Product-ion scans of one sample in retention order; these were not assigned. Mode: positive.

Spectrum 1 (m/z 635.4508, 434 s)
254.2483 6
307.1875 39
308.1912 10
395.2825 4
419.3170 6
433.3300 4
447.3452 4
465.3212 19
533.3806 4
632.5688 6
633.3204 3
633.4529 21
633.5645 3
635.4526 100

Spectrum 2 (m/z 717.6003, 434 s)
379.2828 7
393.2987 12
394.2980 4
407.3162 2
421.3248 5
422.3314 4
601.5181 7
602.5206 4
615.5333 2
629.5521 2
714.5094 2
715.4918 2
715.5826 33
717.6000 100

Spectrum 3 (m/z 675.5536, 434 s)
239.1258 5
251.1252 4
295.1865 3
353.1945 16
379.2827 3
391.2758 4
419.3156 4
433.3308 3
479.3335 4
493.3576 6
521.3859 4
559.4700 8
575.4293 12
675.5551 100

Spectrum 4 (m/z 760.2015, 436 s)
223.0636 45
225.0439 20
281.0524 18
285.0100 23
297.0828 12
299.0619 52
300.0629 14
355.0703 100
356.0713 31
357.0695 17
359.0298 20
371.1016 30
372.1023 11
429.0893 19

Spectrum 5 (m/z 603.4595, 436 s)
267.1576 8
268.1623 2
268.2628 1
281.1729 40
282.1774 7
283.1803 1
295.1890 2
345.2756 2
405.2976 2
501.3919 22
502.3935 7
503.3974 1
561.4115 1
603.4604 100

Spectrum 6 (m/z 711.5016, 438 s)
181.0839 5
263.2341 5
310.3095 15
311.3132 7
338.3405 5
355.2669 7
357.2801 9
393.2947 16
427.2664 10
600.4961 5
607.4559 16
708.4989 15
709.5199 60
711.5079 100

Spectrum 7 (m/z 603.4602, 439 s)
245.2251 2
263.2387 3
267.1573 8
281.1740 25
282.1769 6
295.1875 16
296.1964 2
309.2049 10
310.2082 3
345.2803 2
405.2990 3
501.3935 28
502.3963 6
603.4590 100

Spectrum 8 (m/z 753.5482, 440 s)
379.2812 9
380.2835 5
419.3089 5
499.3344 9
547.3932 7
623.4472 15
624.4517 6
639.5377 7
649.4708 11
650.4642 5
651.4802 12
652.4879 5
751.5296 52
753.5514 100

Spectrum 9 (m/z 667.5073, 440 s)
240.0973 4
283.2641 6
285.0054 7
299.0611 10
341.0192 5
355.0692 11
356.0686 4
359.0285 6
565.4442 58
566.4459 18
567.4479 5
664.4811 23
665.4622 9
667.5109 100

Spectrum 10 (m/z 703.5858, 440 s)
171.1373 2
237.1069 2
310.3092 2
363.2565 2
379.2852 17
380.2868 5
393.2906 2
535.3917 2
587.4854 2
601.5201 2
603.4623 2
615.5337 2
701.5677 2
703.5854 100

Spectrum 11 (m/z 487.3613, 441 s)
359.0246 5
485.3083 2
485.3400 3
487.3609 100

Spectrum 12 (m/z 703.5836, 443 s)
167.1413 1
379.2448 1
379.2843 16
380.2853 2
393.3015 1
394.3060 1
405.3044 1
587.5018 1
601.5168 2
602.5193 1
615.5305 1
661.5377 1
701.5778 2
703.5849 100

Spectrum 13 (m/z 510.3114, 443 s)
170.1541 7
195.0624 6
240.2321 13
248.1645 83
249.1668 12
254.2500 11
256.2666 6
283.2593 6
398.1831 8
510.3120 100

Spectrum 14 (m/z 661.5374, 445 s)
239.1245 2
353.1948 2
447.3431 4
448.3483 1
449.3636 4
450.3688 1
463.3801 1
477.3873 1
557.4541 1
561.4068 4
562.4121 1
658.5355 1
659.5189 5
661.5376 100

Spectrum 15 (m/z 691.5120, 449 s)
149.1320 4
237.2249 4
255.2376 4
263.2386 5
353.1900 8
365.2682 10
407.3164 5
437.2887 8
521.3822 5
589.4424 18
590.4463 8
688.5831 7
689.5682 49
691.5112 100

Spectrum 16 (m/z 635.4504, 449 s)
163.1489 17
175.1485 11
179.1455 14
237.2216 33
245.2239 27
255.2331 39
263.2371 33
338.3394 13
351.2503 12
352.2576 11
499.4480 12
517.4651 17
632.5174 41
633.4543 100

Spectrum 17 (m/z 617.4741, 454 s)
263.2379 3
282.2823 4
295.1875 2
323.2208 16
324.2233 3
405.2965 7
477.9893 4
515.4070 20
516.4102 11
517.4102 3
540.0049 3
615.5325 2
617.4757 100

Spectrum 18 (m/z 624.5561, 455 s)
205.1931 4
223.2057 7
241.2159 13
247.2442 4
265.2520 12
266.2580 4
282.2784 9
328.3179 3
413.9806 3
487.4468 5
505.4612 6
540.0071 9
622.0291 100
623.0319 17

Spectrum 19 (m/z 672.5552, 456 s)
167.1445 15
195.1675 22
212.2010 68
230.2106 32
239.0897 14
285.0156 14
323.2726 36
341.2871 27
355.0638 17
358.3096 100
386.3438 14
559.4648 31
575.4334 27
669.5014 16

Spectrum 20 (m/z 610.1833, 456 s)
149.0445 21
167.0560 15
221.0845 26
239.0952 38
266.9994 18
281.0519 16
285.0098 44
299.0621 41
355.0703 100
356.0710 35
357.0682 22
400.9850 11
415.0378 10
418.9950 13

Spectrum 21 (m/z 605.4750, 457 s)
221.0848 3
239.0956 5
267.1570 3
281.0530 3
281.1721 12
282.1756 2
285.0090 6
299.0610 5
355.0694 11
379.2810 3
418.9951 3
503.4064 10
504.4109 4
605.4749 100

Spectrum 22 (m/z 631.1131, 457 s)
153.1272 8
530.4561 13
531.4302 11
629.5090 8
631.1116 100

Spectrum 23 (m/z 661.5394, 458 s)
207.1366 1
307.1897 1
335.2246 2
407.3174 1
449.3557 2
477.3901 2
493.3442 1
556.4680 2
557.4750 1
558.4713 1
561.4132 2
658.5373 3
659.5413 3
661.5363 100

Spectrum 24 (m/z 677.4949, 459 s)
237.2222 3
239.1276 6
251.1263 6
307.1884 4
353.1923 8
392.3899 3
393.3035 5
408.3105 3
461.3683 6
559.4752 7
575.4354 8
576.4340 5
675.5519 90
677.4949 100

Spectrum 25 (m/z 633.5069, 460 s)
177.1687 1
254.2526 2
352.3559 3
421.3292 1
435.3478 1
449.3572 1
517.4206 1
530.4590 2
531.4377 7
532.4407 2
535.4279 11
630.5601 1
631.5302 6
633.5068 100

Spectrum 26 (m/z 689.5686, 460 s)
153.1280 2
249.1817 2
267.1971 2
347.2921 3
351.2408 3
363.2513 6
365.2694 11
366.2684 3
477.3900 6
478.3960 5
535.4050 2
589.4409 3
687.5640 3
689.5677 100

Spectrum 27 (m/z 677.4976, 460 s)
239.1276 3
251.1248 3
307.1886 10
353.1963 11
393.2995 8
407.3120 5
461.3601 12
462.3607 4
559.4688 6
575.4319 11
576.4388 5
675.4800 3
675.5546 74
677.4940 100

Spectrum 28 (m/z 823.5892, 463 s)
455.2970 1
619.4554 14
620.4584 5
721.5239 31
722.5231 13
723.5327 5
724.5273 2
821.6049 1
821.6907 1
823.5899 100

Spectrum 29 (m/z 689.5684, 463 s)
281.1742 6
419.3110 8
451.3042 5
477.3907 12
493.3482 7
589.4421 8
686.4386 90
686.5797 4
687.4412 38
687.5704 10
689.5682 100

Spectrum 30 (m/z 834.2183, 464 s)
223.0634 45
281.0516 15
285.0086 14
297.0817 12
299.0624 47
300.0645 16
341.0180 12
355.0711 100
356.0732 31
357.0678 19
359.0287 24
371.1026 32
372.1009 12
429.0894 19

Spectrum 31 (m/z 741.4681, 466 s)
439.2036 16
440.2100 5
495.2660 86
496.2700 29
497.2729 4
551.3291 100
552.3332 32
553.3331 6
607.3916 97
608.3956 34
609.3992 10
663.4548 63
664.4583 27
665.4638 6

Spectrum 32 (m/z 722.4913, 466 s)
439.2050 19
495.2664 89
496.2686 26
551.3287 100
552.3326 33
553.3356 7
607.3914 94
608.3940 40
609.3963 9
663.4547 56
664.4601 25
665.4612 9
685.4355 72
686.4332 8

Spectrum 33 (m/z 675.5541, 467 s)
323.2736 4
341.2906 2
349.2352 2
359.2978 3
393.3004 5
407.3101 7
408.3184 2
495.2766 2
551.3401 3
559.4718 11
560.4720 2
607.3927 2
663.4624 2
675.5546 100

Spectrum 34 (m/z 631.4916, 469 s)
245.2261 2
323.2195 2
337.2359 21
338.2348 2
351.2483 3
405.2972 3
529.4231 29
530.4275 11
531.4205 2
631.4904 100

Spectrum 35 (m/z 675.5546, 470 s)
341.2830 7
349.2383 5
393.2932 4
407.3143 4
559.4565 6
675.5511 100

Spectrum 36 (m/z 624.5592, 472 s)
153.1305 5
193.1580 5
245.2241 8
247.2431 6
263.2356 12
265.2529 7
519.4297 4
540.0065 14
558.0152 5
621.4469 8
621.4984 39
622.0300 100
622.5026 9
623.0295 17

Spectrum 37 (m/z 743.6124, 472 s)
355.0733 3
419.3125 13
420.3173 6
421.3243 11
422.3349 5
495.2685 7
551.3279 7
552.3322 4
607.3911 7
627.5276 14
628.5310 3
663.4592 5
740.5687 6
743.6139 100

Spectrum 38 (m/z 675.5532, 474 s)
267.1902 1
347.2879 1
351.2522 8
352.2547 2
365.2682 3
366.2674 1
570.4899 1
605.4796 1
672.5536 2
673.5533 2
675.5530 100

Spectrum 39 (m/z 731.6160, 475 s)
305.2441 2
347.2955 3
393.3010 6
394.3066 1
397.3080 2
407.3133 25
408.3169 7
613.5149 2
615.5275 2
627.5316 3
629.5499 12
630.5459 6
729.5990 30
731.6140 100

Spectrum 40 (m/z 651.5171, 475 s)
263.2289 3
268.2633 5
549.3808 3
549.4478 44
550.4534 24
648.5291 30
649.4467 29
649.5329 13
651.5173 100

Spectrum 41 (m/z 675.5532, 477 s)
333.2745 1
347.2937 1
351.2508 7
352.2530 2
365.2644 2
366.2700 1
463.3730 1
479.3701 1
570.4866 1
672.5583 1
675.5524 100

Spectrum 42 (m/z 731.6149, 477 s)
303.2306 1
305.2427 2
393.2968 9
394.3015 4
407.3139 24
408.3160 6
587.5032 2
613.5145 3
627.5269 3
629.5468 9
630.5491 5
631.5651 2
729.5999 27
731.6152 100

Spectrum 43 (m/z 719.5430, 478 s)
263.2382 5
337.2433 4
363.2524 5
377.2691 4
379.2809 5
397.3031 6
451.3053 4
535.3906 7
549.4080 4
617.4744 5
618.4839 5
717.5585 8
717.6043 10
719.5443 100

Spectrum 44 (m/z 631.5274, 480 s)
307.2495 3
321.2404 9
363.3058 2
379.2775 3
530.4634 5
531.4541 4
631.5280 100

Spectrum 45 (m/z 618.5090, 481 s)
282.2804 5
290.2484 13
351.2509 5
415.9726 5
455.9937 4
540.0006 9
558.0161 5
616.5614 6
618.5062 100

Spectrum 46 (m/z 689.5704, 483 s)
225.0426 2
359.0301 2
360.0264 1
361.0254 4
363.2505 4
379.2844 3
430.0955 2
431.0863 2
432.0981 2
477.3927 4
521.3923 1
587.5002 4
588.5032 3
689.5695 100

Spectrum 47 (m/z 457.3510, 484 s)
455.3353 5
457.3510 100

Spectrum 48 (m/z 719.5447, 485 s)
337.2383 6
379.2779 6
408.3130 8
551.3267 5
615.5330 26
616.5318 10
629.5515 6
663.4456 5
717.6019 100
719.5431 36

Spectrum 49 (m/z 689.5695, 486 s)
226.0434 4
239.0970 4
343.0132 4
357.0683 4
359.0269 5
360.0331 7
361.0271 10
363.2537 4
379.2816 7
402.9784 3
430.0935 4
431.0851 5
587.5042 7
689.5699 100

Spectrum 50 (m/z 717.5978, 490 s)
379.2840 4
380.2880 3
391.2864 4
393.3016 10
394.3020 3
407.3116 6
521.3689 3
615.5354 15
616.5319 7
617.5347 3
647.5160 3
648.5186 2
675.5618 2
717.5984 100

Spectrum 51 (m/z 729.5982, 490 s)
359.0292 3
393.2972 15
407.3137 20
613.5152 12
614.5193 9
629.5416 5
727.6078 9
729.6002 100

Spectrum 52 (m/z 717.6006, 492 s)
245.2263 1
379.2829 5
391.2877 2
393.2965 12
394.3047 5
407.3125 1
507.3597 2
521.3799 2
615.5331 13
616.5346 4
617.4788 1
618.4818 2
715.5894 2
717.5997 100

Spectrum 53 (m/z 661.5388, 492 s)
321.2387 6
379.2810 23
380.2863 4
407.3130 26
408.3182 4
557.4533 16
558.4622 7
559.4660 15
560.4749 5
563.4627 13
564.4720 4
659.5223 53
661.5375 100

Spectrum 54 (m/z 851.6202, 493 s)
647.4825 7
749.5533 31
750.5588 16
851.6193 100

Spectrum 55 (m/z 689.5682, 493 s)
237.2218 4
308.2893 7
379.2794 7
687.5670 5
689.5704 100

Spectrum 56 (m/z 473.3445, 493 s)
471.3081 5
473.3456 100

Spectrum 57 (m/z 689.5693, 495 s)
177.1645 3
358.3146 5
393.3059 5
407.3116 4
588.5002 4
689.5727 100

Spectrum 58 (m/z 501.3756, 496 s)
195.1012 5
501.3781 100

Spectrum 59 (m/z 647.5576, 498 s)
245.2282 3
276.2296 3
321.2421 9
323.2550 5
351.2493 8
352.2510 3
393.3047 5
544.4653 7
645.5399 100

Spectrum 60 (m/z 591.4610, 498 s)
235.1325 6
300.2898 5
308.3029 5
342.3378 6
589.4272 100
591.4604 83

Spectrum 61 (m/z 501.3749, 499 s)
181.0847 4
501.3746 100

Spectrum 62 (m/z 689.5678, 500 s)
170.1592 1
305.2448 3
350.3381 1
407.3132 33
408.3196 7
409.3139 1
573.4822 1
587.5007 17
588.5026 6
589.5085 1
687.5179 1
687.5646 2
689.5675 100

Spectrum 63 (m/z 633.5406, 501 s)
192.1359 5
323.2622 4
352.3564 6
463.3719 3
630.5479 7
631.5546 7
633.5373 100

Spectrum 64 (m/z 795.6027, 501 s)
689.5282 2
690.5422 5
693.5532 4
791.6068 4
792.6033 15
793.5388 4
793.6129 13
795.5973 100

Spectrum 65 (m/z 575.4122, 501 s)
573.3978 3
575.4128 100

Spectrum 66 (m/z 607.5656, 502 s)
149.1353 6
153.1277 8
161.1313 8
163.1501 5
167.1408 6
179.1431 5
189.1639 7
219.2106 9
245.2233 12
263.2354 7
264.2396 5
265.2571 5
311.3007 6
605.4226 100

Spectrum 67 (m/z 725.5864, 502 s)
621.5071 41
622.5058 10
623.5183 5
723.5754 100
725.5899 25

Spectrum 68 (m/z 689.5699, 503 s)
305.2458 5
306.2532 2
350.3503 1
407.2580 1
407.3142 34
408.3197 9
587.5015 17
588.5045 7
589.5100 1
603.5377 1
686.5752 1
687.5593 2
689.5702 100

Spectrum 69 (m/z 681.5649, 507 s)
324.3283 14
325.3365 5
338.3389 8
342.3369 9
356.3512 6
577.4849 33
578.4631 6
578.4958 7
615.4955 8
678.4825 13
678.5568 11
679.4724 8
679.5503 75
681.5635 100

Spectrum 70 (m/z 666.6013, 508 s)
149.1344 6
185.1553 6
247.2457 13
265.2508 24
266.2603 6
282.2812 53
283.2814 14
349.3171 5
662.5297 6
663.4623 48
663.5468 100
664.4031 5
664.4690 34
664.5517 23

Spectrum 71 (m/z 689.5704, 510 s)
350.3452 3
365.2672 19
366.2721 4
407.3156 9
585.4867 12
586.4793 5
587.4920 3
591.5036 2
687.3619 3
687.4509 2
687.5521 100
689.5706 66

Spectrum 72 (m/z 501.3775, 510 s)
501.3766 100

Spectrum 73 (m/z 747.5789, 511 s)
185.1484 4
365.2671 5
391.2830 5
407.3147 21
421.3255 12
479.3348 8
535.4014 7
629.5526 5
643.5654 7
646.5105 6
659.5983 5
744.6249 6
745.6295 80
747.5748 100

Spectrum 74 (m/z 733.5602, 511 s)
447.3509 5
461.3656 4
521.3773 7
631.4984 7
730.6377 10
731.6106 10
733.5617 100

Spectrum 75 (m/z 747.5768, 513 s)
305.2486 3
407.3134 18
408.3151 4
421.3249 14
479.3416 4
628.5390 3
629.5502 10
630.5514 5
643.5673 8
644.5596 4
645.4978 3
744.6207 10
745.6334 100
747.5793 37

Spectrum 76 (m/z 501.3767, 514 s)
501.3158 5
501.3774 100

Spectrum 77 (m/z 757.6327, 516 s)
323.2754 5
341.2893 4
359.2952 6
361.3076 5
419.3167 16
420.3272 7
421.3297 10
422.3428 3
641.5522 9
642.5500 7
643.5454 3
689.5516 3
755.5037 3
757.6313 100

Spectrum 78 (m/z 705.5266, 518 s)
265.1430 39
266.1454 5
324.3258 6
325.3313 5
342.3401 4
463.3777 5
577.4400 6
578.4418 6
587.5103 4
703.5862 100
705.5317 91

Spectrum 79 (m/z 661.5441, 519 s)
323.2210 7
337.2361 7
338.2389 2
407.3134 5
559.4707 30
560.4753 12
561.4763 2
659.5067 2
661.5398 100

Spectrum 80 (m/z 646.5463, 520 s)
206.1535 16
644.5859 6
646.5376 100

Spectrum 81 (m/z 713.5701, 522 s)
323.2852 9
341.2870 8
405.2975 23
406.3022 13
449.3568 6
597.4879 6
611.5004 11
612.5053 16
713.5696 100

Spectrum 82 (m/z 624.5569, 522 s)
184.1714 11
223.2113 7
233.2246 9
251.2371 14
269.2463 10
325.3077 8
475.9897 7
540.0095 27
558.0103 8
621.4193 9
621.5005 24
622.0293 100
622.5020 12
623.0342 14

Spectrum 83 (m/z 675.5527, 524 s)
379.2795 6
380.2838 1
572.4732 1
573.4809 4
574.4814 2
633.4989 1
673.4986 1
673.5405 3
675.5533 100

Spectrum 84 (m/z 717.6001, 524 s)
272.2541 2
449.3628 4
715.5914 2
717.5995 100

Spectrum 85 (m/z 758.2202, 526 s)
149.0444 39
167.0556 29
225.0427 32
239.0944 44
281.0522 67
299.0627 100
300.0632 32
341.0178 34
355.0701 52
359.0267 84
415.0403 43
429.0886 41
503.1084 37
504.1140 23

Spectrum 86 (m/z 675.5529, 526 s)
379.2805 5
380.2847 2
573.4773 1
633.5052 2
634.5112 1
675.5528 100

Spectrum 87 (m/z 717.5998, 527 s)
291.2269 1
323.2723 1
341.2871 2
449.3615 3
715.5837 1
717.5994 100

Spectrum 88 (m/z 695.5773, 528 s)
209.0755 2
237.2177 3
263.2354 3
338.3423 8
591.4938 33
592.4990 19
593.5128 3
692.5786 15
693.3802 3
693.4805 21
693.5623 100
695.5767 59

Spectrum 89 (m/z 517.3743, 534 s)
225.0473 5
299.0637 15
515.3573 6
517.3724 100

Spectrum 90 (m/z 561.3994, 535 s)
240.2347 4
559.3816 6
561.3989 100

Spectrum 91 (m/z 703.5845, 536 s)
263.2419 1
341.2779 1
379.2826 11
380.2867 4
393.2977 7
405.2977 1
449.3548 1
587.5058 3
599.5109 2
601.5234 4
602.5219 2
701.5022 1
701.5726 23
703.5845 100

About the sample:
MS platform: maXis
Preparation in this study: Chemically synthesized acyl ester mixtures; LC-MS/MS on Bruker maXis HD Q-ToF, Kinetex polar C18 column, water/acetonitrile with 0.1% formic acid gradient, positive mode.
Material: synthetic acyl ester mixture with fatty acid C5:0
Run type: standard
Method: LC-MS/MS, maXis Q-ToF, positive mode
Dataset: Synthetic mixtures of acyl esters
